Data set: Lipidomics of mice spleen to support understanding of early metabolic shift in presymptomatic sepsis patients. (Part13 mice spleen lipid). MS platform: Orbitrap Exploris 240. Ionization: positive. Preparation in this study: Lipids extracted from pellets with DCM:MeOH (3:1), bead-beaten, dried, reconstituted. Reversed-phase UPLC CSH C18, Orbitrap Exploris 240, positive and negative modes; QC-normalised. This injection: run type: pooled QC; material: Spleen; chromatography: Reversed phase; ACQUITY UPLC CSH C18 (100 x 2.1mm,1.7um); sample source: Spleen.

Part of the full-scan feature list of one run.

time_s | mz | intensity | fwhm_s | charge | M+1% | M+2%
33 | 221.170 | 2.6e6 | 2 | 2 | 31 | -
33 | 521.335 | 2.6e6 | 2 | - | - | -
33 | 362.759 | 2.1e6 | 3 | 2 | 38 | -
33 | 241.215 | 1.8e6 | 3 | 2 | 26 | -
33 | 441.332 | 1.2e6 | 2 | 1 | 26 | -
33 | 265.196 | 9.3e5 | 3 | - | - | -
33 | 235.185 | 8.0e5 | 3 | - | - | -
33 | 406.786 | 5.7e5 | 3 | - | - | -
33 | 529.385 | 5.4e5 | 3 | - | - | -
34 | 346.222 | 2.6e6 | 3 | - | - | -
34 | 768.536 | 2.2e6 | 3 | 1 | 51 | 14
34 | 204.123 | 1.8e6 | 3 | - | - | -
34 | 246.206 | 1.2e6 | 3 | - | - | -
34 | 256.850 | 1.1e6 | 3 | 3 | 48 | -
34 | 469.363 | 6.8e5 | 3 | 1 | 42 | -
34 | 239.248 | 6.2e5 | 3 | - | - | -
34 | 258.110 | 5.4e5 | 3 | - | - | -
34 | 329.013 | 4.8e5 | 3 | - | - | -
34 | 302.196 | 3.0e6 | 5 | 1 | 19 | -
34 | 476.306 | 1.7e6 | 3 | - | - | -
34 | 432.280 | 1.6e6 | 5 | - | - | -
34 | 520.333 | 1.5e6 | 5 | - | - | -
34 | 564.359 | 1.1e6 | 3 | 1 | 30 | -
34 | 608.385 | 1.1e6 | 3 | 1 | 35 | -
34 | 629.401 | 8.4e5 | 2 | 1 | 40 | -
34 | 652.412 | 7.9e5 | 3 | - | - | -
34 | 293.191 | 5.2e5 | 3 | - | - | -
34 | 696.437 | 4.3e5 | 3 | - | - | -
35 | 230.175 | 5.4e6 | 3 | - | - | -
35 | 272.186 | 4.7e6 | 3 | - | - | -
35 | 360.238 | 1.4e6 | 3 | - | - | -
35 | 388.254 | 1.4e6 | 3 | - | - | -
35 | 216.196 | 1.3e6 | 5 | - | - | -
35 | 239.149 | 1.1e6 | 3 | - | - | -
35 | 344.228 | 9.1e5 | 2 | - | - | -
35 | 327.201 | 6.9e5 | 2 | - | - | -
36 | 526.361 | 3.6e6 | 4 | 2 | 48 | -
36 | 309.127 | 3.0e6 | 3 | - | - | -
36 | 248.222 | 2.2e6 | 3 | - | - | -
36 | 244.227 | 1.9e6 | 3 | - | - | -
36 | 434.780 | 1.3e6 | 5 | 2 | 53 | -
36 | 278.186 | 1.3e6 | 3 | - | - | -
36 | 258.206 | 7.9e5 | 5 | - | - | -
36 | 348.210 | 6.1e6 | 3 | - | - | -
36 | 882.568 | 3.3e6 | 3 | 1 | 59 | -
36 | 513.353 | 3.2e6 | 3 | - | - | -
36 | 460.254 | 3.2e6 | 3 | - | - | -
36 | 416.228 | 1.8e6 | 3 | - | - | -
36 | 504.849 | 5.4e5 | 5 | - | - | -
37 | 351.243 | 1.7e6 | 4 | 3 | 65 | -
37 | 325.222 | 1.2e6 | 4 | - | - | -
37 | 414.336 | 1.2e6 | 3 | - | - | -
37 | 347.204 | 8.3e5 | 3 | - | - | -
37 | 203.086 | 3.4e6 | 5 | - | - | -
37 | 358.259 | 2.8e6 | 3 | - | - | -
37 | 389.254 | 2.6e6 | 3 | 3 | 60 | -
37 | 329.064 | 1.3e6 | 3 | - | - | -
37 | 471.306 | 1.1e6 | 4 | - | - | -
37 | 217.106 | 1.0e6 | 7 | - | - | -
37 | 227.450 | 7.9e5 | 6 | - | - | -
38 | 583.377 | 5.0e6 | 3 | 2 | 106 | -
38 | 292.263 | 1.3e6 | 5 | - | - | -
38 | 236.024 | 1.1e6 | 4 | - | - | -
38 | 327.067 | 1.0e6 | 3 | - | - | -
38 | 655.398 | 9.1e5 | 5 | - | - | -
39 | 221.074 | 5.3e6 | 5 | - | - | -
39 | 224.084 | 1.5e6 | 4 | - | - | -
39 | 375.210 | 2.1e6 | 5 | - | - | -
39 | 367.269 | 2.0e6 | 4 | - | - | -
39 | 219.174 | 1.9e6 | 4 | - | - | -
39 | 309.227 | 1.5e6 | 5 | - | - | -
39 | 384.296 | 1.3e6 | 5 | - | - | -
39 | 367.098 | 8.0e5 | 3 | - | - | -
39 | 226.180 | 4.4e5 | 3 | - | - | -
40 | 357.215 | 2.5e6 | 5 | 2 | 49 | -
40 | 667.950 | 1.5e6 | 6 | 2 | 84 | -
40 | 442.338 | 9.7e5 | 5 | - | - | -
40 | 446.305 | 7.4e5 | 3 | - | - | -
40 | 484.314 | 7.2e5 | 3 | - | - | -
40 | 429.220 | 6.3e5 | 5 | - | - | -
40 | 698.389 | 5.7e5 | 4 | - | - | -
41 | 344.207 | 3.1e6 | 5 | 1 | 25 | -
41 | 399.070 | 1.4e6 | 3 | - | - | -
41 | 483.647 | 1.3e6 | 9 | - | - | -
41 | 401.068 | 6.5e5 | 3 | - | - | -
41 | 712.412 | 5.9e5 | 3 | - | - | -
41 | 247.144 | 5.4e5 | 3 | - | - | -
41 | 498.804 | 2.3e6 | 5 | 2 | 56 | -
41 | 724.966 | 1.7e6 | 5 | 2 | 99 | -
41 | 445.636 | 1.3e6 | 6 | - | - | -
42 | 439.101 | 2.3e6 | 4 | - | - | -
42 | 228.196 | 1.1e6 | 4 | - | - | -
42 | 627.385 | 1.1e6 | 7 | - | - | -
42 | 441.099 | 1.0e6 | 3 | - | - | -
42 | 219.712 | 7.6e5 | 6 | - | - | -
42 | 250.178 | 5.2e5 | 4 | - | - | -
42 | 445.057 | 5.2e5 | 3 | - | - | -
42 | 372.238 | 5.1e5 | 3 | - | - | -
43 | 299.062 | 1.5e6 | 5 | - | - | -
43 | 263.085 | 8.3e5 | 5 | - | - | -
43 | 249.105 | 7.9e5 | 3 | - | - | -
43 | 279.093 | 7.1e5 | 3 | - | - | -
43 | 267.001 | 6.5e6 | 5 | - | - | -
43 | 268.999 | 2.8e6 | 5 | - | - | -
43 | 308.028 | 1.9e6 | 5 | - | - | -
43 | 206.078 | 1.1e6 | 3 | - | - | -
43 | 310.026 | 9.0e5 | 5 | - | - | -
44 | 619.284 | 4.2e6 | 3 | 1 | 28 | -
44 | 477.380 | 2.4e6 | 3 | - | - | -
44 | 587.311 | 2.2e6 | 3 | - | - | -
44 | 297.105 | 1.9e6 | 3 | - | - | -
44 | 547.280 | 6.1e5 | 5 | - | - | -
45 | 652.304 | 6.4e6 | 4 | 1 | 37 | 33
45 | 502.316 | 5.1e6 | 4 | 1 | 39 | -
45 | 219.095 | 3.9e6 | 5 | - | - | -
45 | 446.253 | 2.5e6 | 5 | 1 | 24 | -
45 | 565.116 | 1.5e6 | 2 | - | - | -
45 | 463.364 | 1.3e6 | 5 | - | - | -
45 | 472.290 | 1.2e6 | 5 | - | - | -
45 | 851.397 | 1.2e6 | 3 | - | - | -
45 | 502.280 | 9.9e5 | 5 | - | - | -
45 | 540.362 | 7.3e5 | 12 | - | - | -
45 | 431.206 | 5.9e5 | 6 | - | - | -
45 | 300.144 | 5.7e5 | 10 | - | - | -
45 | 203.086 | 4.0e6 | 4 | - | - | -
45 | 867.372 | 3.2e6 | 3 | 1 | 53 | -
45 | 736.353 | 2.9e6 | 4 | 1 | 61 | -
45 | 516.332 | 2.9e6 | 4 | 1 | 32 | -
45 | 473.264 | 1.8e6 | 5 | - | - | -
45 | 514.297 | 1.7e6 | 6 | - | - | -
45 | 277.107 | 1.6e6 | 3 | - | - | -
45 | 441.208 | 1.3e6 | 3 | - | - | -
45 | 325.027 | 1.3e6 | 4 | - | - | -
45 | 341.089 | 1.2e6 | 3 | - | - | -
45 | 486.266 | 1.1e6 | 3 | - | - | -
45 | 519.319 | 1.0e6 | 3 | - | - | -
45 | 279.123 | 9.1e5 | 3 | - | - | -
45 | 476.265 | 7.7e5 | 4 | - | - | -
46 | 223.064 | 2.0e6 | 4 | - | - | -
46 | 297.133 | 1.6e6 | 4 | - | - | -
46 | 289.191 | 1.4e6 | 5 | - | - | -
46 | 996.601 | 1.2e6 | 9 | 1 | 54 | -
46 | 585.338 | 1.1e6 | 5 | - | - | -
46 | 483.249 | 8.5e5 | 5 | - | - | -
46 | 516.295 | 8.0e5 | 5 | - | - | -
46 | 500.302 | 7.0e5 | 6 | - | - | -
47 | 208.072 | 2.3e6 | 3 | - | - | -
47 | 312.040 | 9.7e5 | 3 | - | - | -
47 | 483.981 | 9.5e5 | 10 | - | - | -
47 | 443.207 | 7.7e5 | 2 | - | - | -
47 | 725.969 | 7.6e5 | 3 | - | - | -
47 | 277.083 | 7.5e5 | 3 | - | - | -
47 | 225.043 | 4.4e5 | 3 | - | - | -
47 | 530.311 | 1.1e6 | 3 | 1 | 54 | -
47 | 269.175 | 7.9e5 | 3 | - | - | -
47 | 385.201 | 6.0e5 | 3 | - | - | -
47 | 602.332 | 4.9e5 | 5 | - | - | -
48 | 295.101 | 9.8e5 | 4 | - | - | -
48 | 367.104 | 9.1e5 | 4 | - | - | -
48 | 540.698 | 5.0e5 | 5 | - | - | -
48 | 263.129 | 4.7e5 | 4 | - | - | -
48 | 281.111 | 1.7e6 | 4 | - | - | -
48 | 540.029 | 9.5e5 | 7 | - | - | -
48 | 457.222 | 4.5e5 | 3 | - | - | -
49 | 355.070 | 6.4e6 | 5 | 1 | 30 | 18
49 | 390.219 | 4.0e6 | 3 | 1 | 27 | 4
49 | 219.187 | 1.7e6 | 3 | 1 | 13 | -
49 | 373.081 | 9.5e5 | 7 | 1 | 31 | 20
49 | 810.041 | 4.4e5 | 7 | 2 | 52 | -
50 | 436.149 | 1.1e6 | 4 | 1 | 37 | 22
50 | 288.290 | 1.1e6 | 6 | - | - | -
50 | 429.047 | 5.3e5 | 5 | 1 | 37 | -
50 | 317.130 | 4.9e5 | 3 | - | - | -
50 | 214.253 | 4.3e5 | 3 | - | - | -
50 | 413.073 | 8.6e5 | 5 | - | - | -
50 | 335.132 | 6.6e5 | 5 | 1 | 23 | -
51 | 472.307 | 1.1e6 | 3 | 1 | 29 | -
52 | 452.322 | 9.3e5 | 4 | 1 | 26 | 15
52 | 533.285 | 8.4e5 | 5 | 1 | 26 | -
52 | 307.032 | 7.0e5 | 3 | - | - | -
52 | 470.290 | 2.9e6 | 3 | 1 | 34 | -
52 | 567.364 | 1.3e6 | 4 | 1 | 35 | 8
52 | 640.393 | 1.2e6 | 10 | 1 | 30 | 12
52 | 414.228 | 7.3e5 | 3 | 1 | 31 | -
52 | 339.153 | 7.0e5 | 7 | 1 | 21 | -
52 | 460.197 | 6.7e5 | 3 | 1 | 27 | -
52 | 792.568 | 6.4e5 | 5 | 1 | 43 | 12
52 | 283.126 | 4.6e5 | 5 | - | - | -
52 | 304.300 | 4.5e5 | 5 | 1 | 20 | -
52 | 477.223 | 4.4e5 | 4 | - | - | -
53 | 297.082 | 3.4e6 | 3 | - | - | -
53 | 299.062 | 2.9e6 | 4 | - | - | -
53 | 225.043 | 1.9e6 | 4 | - | - | -
53 | 224.062 | 1.3e6 | 4 | 1 | 8 | -
53 | 748.542 | 1.2e6 | 5 | 1 | 39 | 12
53 | 225.060 | 1.0e6 | 4 | - | - | -
53 | 337.075 | 8.7e5 | 5 | 1 | 26 | -
53 | 298.082 | 8.0e5 | 3 | - | - | -
53 | 281.051 | 7.3e5 | 5 | - | - | -
53 | 399.045 | 6.8e5 | 3 | 1 | 28 | 18
